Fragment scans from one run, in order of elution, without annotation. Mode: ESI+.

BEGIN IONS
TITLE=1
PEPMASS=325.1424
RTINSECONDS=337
325.1428 100
142.9380 75
182.0815 29
273.1861 28
184.0175 27
323.2320 27
284.1493 26
285.2944 26
245.1456 25
271.0947 25
183.1008 25
260.2604 25
245.0334 24
297.1814 23
END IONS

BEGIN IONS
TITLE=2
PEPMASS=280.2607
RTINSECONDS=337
280.2602 100
162.9538 36
245.2257 34
151.1486 31
199.0621 31
149.0249 30
161.1348 30
257.7908 30
83.0896 29
167.0801 29
203.1772 29
179.1127 28
104.1035 27
251.0988 27
END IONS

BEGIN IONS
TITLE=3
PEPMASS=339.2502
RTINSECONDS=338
339.2534 100
337.1053 83
337.2372 21
198.0581 18
260.2925 15
280.2710 14
189.1665 14
114.0789 14
167.0390 14
295.2221 13
258.2768 13
293.2523 13
209.1639 13
229.1072 13
END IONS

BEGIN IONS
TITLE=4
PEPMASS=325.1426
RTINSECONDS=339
325.1441 100
142.9398 42
323.3593 20
167.1264 18
303.2505 18
231.1421 17
268.0949 17
187.1099 16
286.1658 16
323.2162 16
209.1149 15
172.0690 15
143.9450 15
205.0510 14
END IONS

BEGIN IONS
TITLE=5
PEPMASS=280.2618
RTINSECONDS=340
280.2588 100
244.0657 75
219.1798 73
167.1060 71
95.0885 70
165.0950 68
222.1836 68
123.0757 67
183.1024 67
149.1247 63
223.2053 63
107.0833 61
225.1511 60
97.0745 57
END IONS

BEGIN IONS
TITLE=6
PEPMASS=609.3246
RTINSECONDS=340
609.3226 100
607.3311 50
438.2168 23
589.3279 22
601.2621 20
276.1483 20
590.0322 20
95.0846 20
109.0654 19
222.1599 19
403.2938 19
453.2148 19
339.1516 18
272.1840 18
END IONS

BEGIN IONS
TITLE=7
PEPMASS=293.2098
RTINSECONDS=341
293.2077 100
214.1060 31
271.1307 29
211.1141 27
177.1365 26
185.1017 26
115.9636 25
163.1088 25
237.1566 23
259.1730 23
277.2637 23
290.1556 22
145.0454 22
251.1334 20
END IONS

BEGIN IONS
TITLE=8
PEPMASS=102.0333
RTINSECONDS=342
79.0182 100
88.0232 84
97.0260 22
82.0316 12
91.0238 12
96.1100 11
100.0327 11
97.9982 9
84.9576 8
97.9588 4
90.9236 3
79.0967 2
END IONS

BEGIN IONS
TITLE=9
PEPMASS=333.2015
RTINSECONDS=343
333.2052 100
253.2127 46
293.1566 22
253.2558 22
143.1079 20
149.0636 19
135.0858 18
121.0985 17
281.1443 17
123.0909 17
205.1933 16
280.1341 16
147.0971 15
254.2206 15
END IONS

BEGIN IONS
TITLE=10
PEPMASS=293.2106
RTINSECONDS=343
293.2073 100
211.1746 45
244.1057 39
172.0740 37
135.0789 35
277.1674 35
232.2111 34
257.2061 34
220.1675 31
119.0854 30
163.1112 30
291.2378 28
229.0888 27
234.1501 27
END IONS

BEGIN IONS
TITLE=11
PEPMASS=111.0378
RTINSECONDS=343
91.0317 100
79.0135 92
99.0193 91
100.0320 91
97.0351 84
97.9981 81
88.0216 80
102.0324 80
109.0424 58
85.0860 19
END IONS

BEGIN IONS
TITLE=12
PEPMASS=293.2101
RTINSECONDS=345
293.2100 100
159.0748 24
236.1889 24
275.1986 24
163.1342 22
219.0940 21
127.1111 21
236.1278 21
163.1138 21
220.1824 21
223.0236 20
165.1281 20
95.0457 19
272.1573 19
END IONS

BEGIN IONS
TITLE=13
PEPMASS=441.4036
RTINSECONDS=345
322.3095 100
441.4094 56
323.3142 24
439.2744 15
419.6751 12
89.0621 12
113.1361 12
363.2224 11
373.1497 11
221.1432 11
400.1976 10
367.1817 10
373.2127 10
280.2008 10
END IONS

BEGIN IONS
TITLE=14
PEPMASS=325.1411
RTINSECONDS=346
325.1433 100
142.9387 37
123.0843 24
138.9718 23
223.1396 22
242.1290 22
151.0824 21
304.1485 21
277.2205 21
177.0543 21
243.0931 20
157.1178 20
251.0797 17
153.0877 17
END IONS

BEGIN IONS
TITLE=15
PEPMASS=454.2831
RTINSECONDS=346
454.2806 100
451.2644 17
380.0297 16
393.2512 16
261.1053 15
451.7874 15
177.1179 15
267.1115 14
436.2793 14
171.1069 14
339.1474 14
143.1080 13
314.2198 13
452.1385 13
END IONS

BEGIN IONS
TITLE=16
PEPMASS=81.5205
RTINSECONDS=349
79.0155 100
79.4227 19
79.1268 11
END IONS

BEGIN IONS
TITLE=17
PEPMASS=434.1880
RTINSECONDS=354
411.1797 100
243.1627 66
393.1617 57
259.1580 45
225.1553 43
269.1835 41
313.2048 39
412.1663 38
219.0970 37
99.1165 33
281.1445 33
111.0803 31
228.0810 31
423.1684 31
END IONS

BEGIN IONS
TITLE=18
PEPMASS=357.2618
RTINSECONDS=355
357.2623 100
107.0708 13
355.1548 6
355.2371 6
187.0281 5
85.1045 4
171.1017 4
336.7000 4
281.1746 4
296.3000 4
328.2231 4
344.6750 4
124.9862 3
135.1183 3
END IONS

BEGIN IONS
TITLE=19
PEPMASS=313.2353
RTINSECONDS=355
313.2328 100
290.1522 19
153.0927 14
190.9196 14
248.9022 14
233.1099 13
293.2284 13
293.1735 13
135.1206 12
208.0887 12
98.9818 12
149.0735 12
248.2088 12
258.1967 12
END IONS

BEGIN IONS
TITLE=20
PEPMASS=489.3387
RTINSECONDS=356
489.3401 100
456.2652 37
487.2440 14
487.3139 14
464.2519 11
367.2089 11
349.2722 10
157.0906 10
482.1733 10
407.3526 10
442.2029 10
255.1170 10
417.2330 10
431.1569 9
END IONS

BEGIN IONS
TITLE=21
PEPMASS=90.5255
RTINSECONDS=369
79.0164 100
88.0215 98
88.0048 43
END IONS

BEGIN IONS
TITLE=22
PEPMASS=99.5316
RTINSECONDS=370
97.0119 100
79.0171 73
88.0171 62
89.9999 62
END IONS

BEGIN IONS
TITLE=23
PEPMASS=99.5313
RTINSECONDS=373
79.0188 100
97.0253 46
88.0208 32
END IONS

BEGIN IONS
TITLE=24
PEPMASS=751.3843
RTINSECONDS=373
751.3876 100
631.4364 13
749.4500 7
632.4479 6
313.1447 4
137.0639 4
354.2473 4
210.1262 4
157.0879 4
631.3084 4
735.8422 4
749.5024 4
237.1564 4
319.2245 4
END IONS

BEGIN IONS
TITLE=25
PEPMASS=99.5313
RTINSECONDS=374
88.0264 100
97.0058 35
88.0899 13
END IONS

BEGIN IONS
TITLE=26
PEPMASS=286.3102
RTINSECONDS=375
286.3123 100
284.3313 22
268.3009 2
220.9298 1
139.0565 1
149.1369 1
207.0825 1
139.1551 1
249.2293 1
265.0408 1
267.1673 1
162.9591 1
232.2117 1
245.1896 1
END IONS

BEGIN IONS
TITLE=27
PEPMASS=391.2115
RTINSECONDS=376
311.2568 100
312.2603 42
157.1007 13
149.0276 11
332.1620 11
389.2510 10
90.9731 10
369.1701 9
203.1462 9
227.0546 9
369.7267 9
167.0315 9
298.1879 9
389.1792 8
END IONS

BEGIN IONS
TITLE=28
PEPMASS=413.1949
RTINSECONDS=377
413.1968 100
151.0974 16
372.1615 12
371.1708 12
323.2309 12
291.1638 11
338.3312 11
202.1093 11
183.0795 11
218.1440 11
377.3156 10
151.0338 10
88.0415 10
142.9361 10
END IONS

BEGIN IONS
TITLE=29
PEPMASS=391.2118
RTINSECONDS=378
311.2563 100
312.2633 39
245.1366 30
270.1423 30
347.6711 29
169.1111 29
264.0147 28
118.0996 25
173.1308 25
227.0666 25
239.1471 25
339.1187 24
362.1960 24
166.8926 23
END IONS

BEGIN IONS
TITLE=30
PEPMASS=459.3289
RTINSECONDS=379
459.3309 100
394.2047 7
425.2141 7
456.9464 7
457.2366 7
91.0585 7
457.3377 7
428.7468 7
390.1806 6
253.0643 6
314.2166 6
339.1660 6
394.4181 6
377.3152 6
END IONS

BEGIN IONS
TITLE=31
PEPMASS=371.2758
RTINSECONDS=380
371.2779 100
283.2649 19
107.0737 13
108.0866 8
291.2010 8
369.3477 8
291.1501 7
319.3103 6
284.2664 6
135.1208 6
337.3141 6
227.0604 6
255.1615 6
300.3050 6
END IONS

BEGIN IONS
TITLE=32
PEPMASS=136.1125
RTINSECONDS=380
136.1126 100
121.0856 11
END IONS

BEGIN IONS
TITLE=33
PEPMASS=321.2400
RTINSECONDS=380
321.2393 100
277.0983 45
319.2179 42
106.0765 32
303.2313 31
151.0998 23
311.0602 22
137.0967 22
158.1000 21
263.2325 21
233.0676 21
319.0863 20
303.1502 19
127.1292 19
END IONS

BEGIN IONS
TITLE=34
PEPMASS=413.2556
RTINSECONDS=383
333.2992 100
413.2509 41
151.0970 35
319.1000 24
148.0570 22
380.2439 22
330.1982 21
153.1000 20
107.0687 20
274.1868 20
147.1189 19
338.3415 19
156.1464 18
301.1398 18
END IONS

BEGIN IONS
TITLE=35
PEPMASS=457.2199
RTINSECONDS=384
457.2204 100
377.3268 75
195.1203 28
378.3297 22
455.2191 19
455.2988 16
89.0596 13
275.1928 13
139.1172 13
289.1595 12
199.1320 11
455.2651 11
266.9390 11
373.2164 11
END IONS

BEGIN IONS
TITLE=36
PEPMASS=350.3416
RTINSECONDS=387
350.3422 100
321.3182 11
99.0781 9
322.3267 9
142.9484 6
314.0961 6
193.1893 6
333.2900 5
240.7867 5
323.1906 5
267.1471 5
179.0299 5
112.1167 5
344.7854 5
END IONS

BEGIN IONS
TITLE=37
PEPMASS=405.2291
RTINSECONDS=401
325.2743 100
326.2748 33
239.1494 22
89.0593 16
133.0845 14
360.3263 11
403.2693 11
151.0947 9
331.2081 8
177.1144 8
365.7493 8
327.2669 8
125.0952 8
241.1113 7
END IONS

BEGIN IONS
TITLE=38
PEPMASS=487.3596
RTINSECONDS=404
487.3600 100
485.3092 12
453.2918 9
340.7035 8
224.1636 7
485.3861 7
257.1936 7
377.2139 7
469.3672 7
195.0280 7
188.1223 7
343.8036 7
331.2264 6
370.6759 6
END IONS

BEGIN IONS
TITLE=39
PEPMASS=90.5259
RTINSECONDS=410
79.0169 100
88.0256 50
90.5237 46
END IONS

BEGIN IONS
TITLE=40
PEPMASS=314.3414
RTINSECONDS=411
314.3431 100
296.3320 18
225.2285 9
185.0096 9
256.0903 8
131.0294 7
246.1623 7
98.0730 7
273.2616 7
149.0540 6
300.2529 6
182.2265 6
219.1117 6
251.2280 5
END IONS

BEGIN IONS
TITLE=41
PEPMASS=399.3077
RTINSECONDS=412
399.3098 100
339.2603 17
311.2976 16
397.2007 13
365.2321 7
210.1178 6
166.0964 6
307.1761 5
204.0150 5
307.6740 5
89.0602 5
139.1480 5
365.2664 5
151.0973 5
END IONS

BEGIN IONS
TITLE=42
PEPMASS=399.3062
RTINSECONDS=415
399.3073 100
397.2134 18
397.1837 16
311.2961 14
367.2504 11
368.2350 11
188.0976 10
378.6924 10
167.1366 10
263.2451 9
296.3104 9
155.1086 9
397.7568 8
359.1790 8
END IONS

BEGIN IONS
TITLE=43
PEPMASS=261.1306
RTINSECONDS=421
261.1331 100
219.1677 21
218.1201 13
155.0863 11
191.0489 3
END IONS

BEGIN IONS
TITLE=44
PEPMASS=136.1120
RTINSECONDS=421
136.1128 100
135.1057 14
136.0740 13
135.0803 11
135.8898 7
135.9663 7
134.9355 6
135.0512 6
134.9726 2
END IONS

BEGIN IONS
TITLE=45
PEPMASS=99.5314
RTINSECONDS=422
88.5201 100
END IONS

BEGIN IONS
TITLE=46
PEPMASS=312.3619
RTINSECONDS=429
312.3629 100
297.1195 9
232.1143 9
276.2108 8
151.1412 8
109.1048 8
247.2221 8
310.3217 8
175.1449 7
243.1863 7
90.9730 7
263.0676 7
296.7217 6
271.1503 6
END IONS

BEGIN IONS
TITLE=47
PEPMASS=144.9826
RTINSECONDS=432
121.9654 100
144.9808 67
131.9628 23
123.9605 12
104.0144 12
121.9918 12
103.9549 11
126.9610 10
133.9527 10
133.8445 8
125.9874 7
132.9710 7
123.8985 4
END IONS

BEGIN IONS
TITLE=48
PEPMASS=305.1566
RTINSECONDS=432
305.1572 100
201.1259 11
109.1050 10
280.6913 10
289.1467 10
173.1281 9
248.1528 8
249.0879 8
156.1442 7
261.0255 5
END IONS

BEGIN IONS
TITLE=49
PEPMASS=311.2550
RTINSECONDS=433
309.3147 100
107.1163 89
81.0648 84
85.1027 83
293.2911 80
309.1782 78
227.0965 72
213.1899 68
273.1963 67
203.1405 64
111.1140 63
295.1369 63
290.1017 60
161.1299 58
END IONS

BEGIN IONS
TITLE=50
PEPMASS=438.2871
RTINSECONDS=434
438.2870 100
244.1559 10
421.0101 10
151.1071 10
85.9512 9
133.0853 9
141.1673 9
155.0965 9
436.3507 9
413.3234 8
201.1738 8
175.1425 8
99.0829 7
123.1177 7
END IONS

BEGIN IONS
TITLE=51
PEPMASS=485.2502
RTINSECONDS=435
485.2564 100
195.0698 13
483.3269 12
308.3388 12
416.2620 12
445.1541 12
283.2712 12
483.2398 11
90.0698 11
443.2707 11
151.0924 11
165.1334 11
482.2870 11
361.2532 10
END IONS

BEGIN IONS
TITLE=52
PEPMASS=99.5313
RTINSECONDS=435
88.0200 100
80.9394 73
END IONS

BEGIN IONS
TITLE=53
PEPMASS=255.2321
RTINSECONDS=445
237.2224 100
219.2173 62
139.1102 38
143.1055 38
81.0682 36
115.0754 35
137.1360 35
117.1064 34
135.1171 34
100.9577 34
181.1532 32
171.1406 32
178.1708 32
197.0619 32
END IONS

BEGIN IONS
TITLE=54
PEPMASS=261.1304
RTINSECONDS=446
261.1308 100
131.0022 16
191.0847 9
257.1489 8
207.1395 8
259.1763 7
244.2147 7
222.1745 6
233.0856 6
245.1113 6
219.1413 4
258.9072 4
207.0794 2
END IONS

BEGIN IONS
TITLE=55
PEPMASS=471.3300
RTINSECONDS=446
471.3286 100
99.0828 15
468.3137 14
166.0912 14
191.1824 13
203.1765 13
219.0942 12
97.0960 12
409.3430 12
343.2355 12
235.1289 11
413.3675 11
234.1899 11
89.0602 11
END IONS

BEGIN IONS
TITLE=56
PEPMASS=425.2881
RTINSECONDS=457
425.2872 100
423.2739 7
423.7798 5
123.1241 5
161.1373 5
145.0886 4
236.1309 4
423.2054 4
359.6659 4
326.2394 4
372.1832 4
161.0943 3
233.0674 3
303.0979 3
END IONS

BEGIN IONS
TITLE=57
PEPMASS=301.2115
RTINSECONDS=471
301.2116 100
112.0831 20
106.0826 19
167.1367 17
259.2468 17
110.1092 16
140.0721 15
258.2607 15
232.8973 14
277.1080 14
144.1098 12
285.1600 10
111.1139 7
241.2505 6
END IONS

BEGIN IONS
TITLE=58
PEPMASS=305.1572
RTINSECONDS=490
305.1582 100
303.1565 16
264.1370 6
233.1036 5
288.7535 5
289.1934 5
235.0921 3
END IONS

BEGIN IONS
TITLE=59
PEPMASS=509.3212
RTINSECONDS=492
509.3248 100
474.3290 13
395.3316 9
489.3184 8
507.8129 8
272.8112 8
218.9292 7
147.1190 7
473.2904 7
507.2973 7
507.3898 7
89.0639 7
283.1739 6
473.3597 6
END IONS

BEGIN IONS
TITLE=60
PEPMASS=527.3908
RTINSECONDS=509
527.3907 100
524.8547 14
521.3556 14
525.3332 11
524.3640 10
395.2356 9
523.9834 9
232.1354 9
525.3707 8
113.1327 8
342.3326 8
276.1522 8
395.7279 8
523.8314 8
END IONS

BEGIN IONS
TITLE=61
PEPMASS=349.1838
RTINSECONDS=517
349.1861 100
247.8609 9
133.0970 8
322.3330 8
173.0991 7
179.1793 7
280.2310 7
321.3225 6
147.1238 5
282.9194 5
303.3267 5
268.2611 5
334.1267 3
END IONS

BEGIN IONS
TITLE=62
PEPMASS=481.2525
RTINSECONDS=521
413.2658 100
414.2712 31
301.1426 13
444.8105 7
415.2719 6
413.3210 4
446.3216 3
191.1754 3
189.0169 3
381.2723 3
395.0583 3
327.0666 3
416.2736 3
231.0965 2
END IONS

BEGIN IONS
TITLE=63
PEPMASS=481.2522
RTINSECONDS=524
413.2687 100
414.2700 75
479.3659 57
161.1349 28
278.1727 28
190.0216 27
481.2569 26
109.0987 25
411.1130 24
415.2776 24
444.3315 23
278.8569 22
302.1392 21
216.9257 20
END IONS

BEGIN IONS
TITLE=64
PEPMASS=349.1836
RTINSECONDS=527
349.1832 100
318.0875 11
218.0582 9
321.1714 8
304.2643 8
106.0190 8
121.1007 7
214.1437 6
280.9041 6
95.0845 6
223.1960 6
347.1644 6
329.2441 6
334.1446 5
END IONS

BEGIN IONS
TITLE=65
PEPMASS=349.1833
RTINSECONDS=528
349.1837 100
304.2606 7
204.0857 6
109.0979 6
347.1727 6
181.1586 5
179.1764 5
85.0988 5
149.1298 4
283.1534 4
321.3150 4
215.0678 4
322.3182 4
347.2844 4
END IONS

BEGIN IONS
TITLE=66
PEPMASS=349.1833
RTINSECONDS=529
349.1852 100
97.1000 6
163.1497 5
95.0856 5
134.1071 5
260.9580 5
321.3122 5
150.1326 4
109.0988 4
304.2563 4
333.3273 4
193.1622 4
213.0186 3
169.1888 3
END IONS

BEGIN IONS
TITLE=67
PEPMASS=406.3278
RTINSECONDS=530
360.3293 100
360.2910 55
200.9566 46
272.8478 43
346.7960 40
157.1032 39
337.9653 38
95.0886 33
361.3382 33
337.1060 25
402.9783 24
362.3210 23
374.3062 23
336.0326 5
END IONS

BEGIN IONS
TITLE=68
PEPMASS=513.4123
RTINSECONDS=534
513.4121 100
510.8452 11
142.9402 11
510.3516 10
511.3429 8
383.2836 3
444.3051 3
200.9616 3
510.5047 3
260.8992 3
407.3475 3
229.2001 2
444.8044 2
297.2871 2
END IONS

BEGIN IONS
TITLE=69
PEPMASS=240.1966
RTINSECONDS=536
240.1947 100
102.0908 16
125.0982 16
201.1876 15
100.1096 15
181.1560 12
193.1341 12
182.1539 12
135.0049 8
107.0852 6
152.0993 6
169.1288 4
END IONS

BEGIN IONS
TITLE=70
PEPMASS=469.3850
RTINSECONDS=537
469.3891 100
466.3235 16
466.8224 12
383.3391 11
200.9446 9
467.3251 9
265.9577 9
392.8389 9
427.2645 9
270.9770 9
129.9837 8
421.3694 7
350.3405 7
439.3365 7
END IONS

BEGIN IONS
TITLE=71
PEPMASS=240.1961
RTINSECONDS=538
240.1994 100
90.9807 13
107.0833 11
163.1458 11
167.0931 10
181.1644 10
125.0954 9
109.1049 8
163.1217 8
137.1386 8
139.9521 7
158.9696 5
END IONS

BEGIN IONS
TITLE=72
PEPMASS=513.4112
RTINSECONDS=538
513.4109 100
511.3895 33
510.8528 28
511.8410 23
142.9402 14
136.1081 11
510.3425 10
244.9339 9
473.1306 9
426.7958 9
242.8577 8
319.1859 8
313.1698 8
511.2875 8
END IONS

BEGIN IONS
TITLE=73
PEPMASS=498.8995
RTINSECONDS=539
226.9511 100
497.3779 49
158.9645 35
478.8406 24
441.3055 23
361.3280 23
90.9773 20
466.8316 20
362.9297 20
227.9608 19
294.9381 19
481.3874 19
296.8765 18
132.9825 18
END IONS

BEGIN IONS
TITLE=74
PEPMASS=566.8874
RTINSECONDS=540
226.9529 100
430.9091 65
362.9267 60
321.2044 21
440.8010 21
358.2628 20
252.8898 19
158.9622 19
188.0811 18
343.2314 18
498.8821 18
235.0645 18
294.9402 18
544.8787 18
END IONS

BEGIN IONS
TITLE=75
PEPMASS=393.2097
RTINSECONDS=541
393.2113 100
167.0336 19
149.0309 16
158.9696 13
226.9430 12
378.2082 9
384.2234 9
391.2972 8
391.4035 6
271.2812 4
384.0010 3
107.0955 3
END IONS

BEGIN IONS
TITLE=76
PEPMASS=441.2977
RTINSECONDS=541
441.2990 100
315.1638 20
323.3192 20
90.9785 17
278.2681 15
410.3817 14
406.2635 13
376.3368 12
265.9608 12
439.2726 12
439.4852 11
235.9133 10
378.3587 10
438.2346 10
END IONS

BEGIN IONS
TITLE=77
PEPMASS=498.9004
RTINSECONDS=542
226.9527 100
497.3774 45
362.9314 39
158.9636 38
90.9759 28
140.0199 17
430.8540 16
441.3063 16
496.8344 16
430.9182 15
228.9530 14
388.8676 14
497.3092 14
288.1921 14
END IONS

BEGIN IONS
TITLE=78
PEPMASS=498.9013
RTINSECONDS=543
226.9531 100
158.9641 98
497.3847 67
362.9327 45
441.3024 33
397.2805 32
455.7341 27
90.9747 27
298.9093 24
496.3250 24
129.9948 20
465.3155 20
226.9976 20
252.8740 20
END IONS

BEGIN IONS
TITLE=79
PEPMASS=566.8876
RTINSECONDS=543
226.9548 100
158.9633 28
564.3941 27
430.9122 26
362.9298 25
227.9696 20
542.0384 19
565.1320 19
532.3499 18
534.3188 17
565.3685 17
350.3325 16
564.4417 16
564.7252 15
END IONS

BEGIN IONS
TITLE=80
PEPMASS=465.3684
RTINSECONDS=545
465.3673 100
226.9548 15
396.1792 15
463.3109 14
207.1368 13
463.3719 10
383.9551 10
158.9671 10
200.2433 10
361.2041 9
233.1861 9
200.9650 8
362.9272 8
423.4515 8
END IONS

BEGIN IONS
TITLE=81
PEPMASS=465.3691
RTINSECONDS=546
465.3694 100
226.9534 40
463.3055 32
418.3270 26
425.3454 23
158.9619 22
392.2037 22
261.1216 20
400.2815 19
191.0297 17
193.1204 17
329.2480 14
298.1050 13
463.3394 12
END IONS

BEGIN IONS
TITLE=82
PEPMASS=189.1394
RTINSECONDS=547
189.1382 100
149.9299 20
149.1214 14
80.9464 13
147.9310 7
167.9402 7
109.8731 2
END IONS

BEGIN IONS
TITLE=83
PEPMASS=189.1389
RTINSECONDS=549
189.1383 100
149.1171 16
149.9470 13
147.9286 12
148.0885 11
170.1138 11
147.9577 8
END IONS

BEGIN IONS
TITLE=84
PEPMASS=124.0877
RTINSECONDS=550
124.0879 100
105.9543 28
90.8855 10
116.9901 1
END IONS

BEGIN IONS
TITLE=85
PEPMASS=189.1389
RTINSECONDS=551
189.1376 100
149.1216 14
80.9552 12
147.9311 10
159.0920 10
130.0922 8
145.9621 4
END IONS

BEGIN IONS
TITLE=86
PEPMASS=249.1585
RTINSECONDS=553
249.1572 100
107.9705 34
150.1322 30
179.1418 28
135.0510 27
END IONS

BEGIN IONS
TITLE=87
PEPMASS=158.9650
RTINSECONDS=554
90.9771 100
89.1126 5
158.9641 5
91.0943 4
END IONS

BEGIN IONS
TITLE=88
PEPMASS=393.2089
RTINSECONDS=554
393.2057 100
391.3127 19
226.9549 18
156.1338 17
129.9834 16
126.1009 15
391.1906 13
257.0974 9
237.1040 9
283.3307 8
246.2245 3
267.8076 2
END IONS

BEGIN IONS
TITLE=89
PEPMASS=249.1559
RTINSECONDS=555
249.1535 100
138.0838 44
107.9684 42
END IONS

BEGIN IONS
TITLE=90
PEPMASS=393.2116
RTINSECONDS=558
393.2114 100
158.9659 40
149.0223 23
302.2423 23
265.1535 22
90.9748 21
226.9474 20
391.2089 20
322.3076 18
360.2923 17
365.3266 17
376.3372 13
183.1813 11
308.1285 8
END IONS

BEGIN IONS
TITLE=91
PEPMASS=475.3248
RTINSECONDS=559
475.3258 100
473.3041 18
406.3300 18
200.9536 15
361.3415 15
260.8864 14
135.0001 14
137.0031 12
144.0689 12
153.0112 11
226.9459 11
205.0449 9
457.3114 8
242.0513 7
END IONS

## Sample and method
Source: Homo sapiens
Acquired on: maXis
Method: maXis Impact, ESI positive
Extract: ethanol-water (1:1)
Material: hand skin swab
Time: 4 months after first collection (Time2)
Study: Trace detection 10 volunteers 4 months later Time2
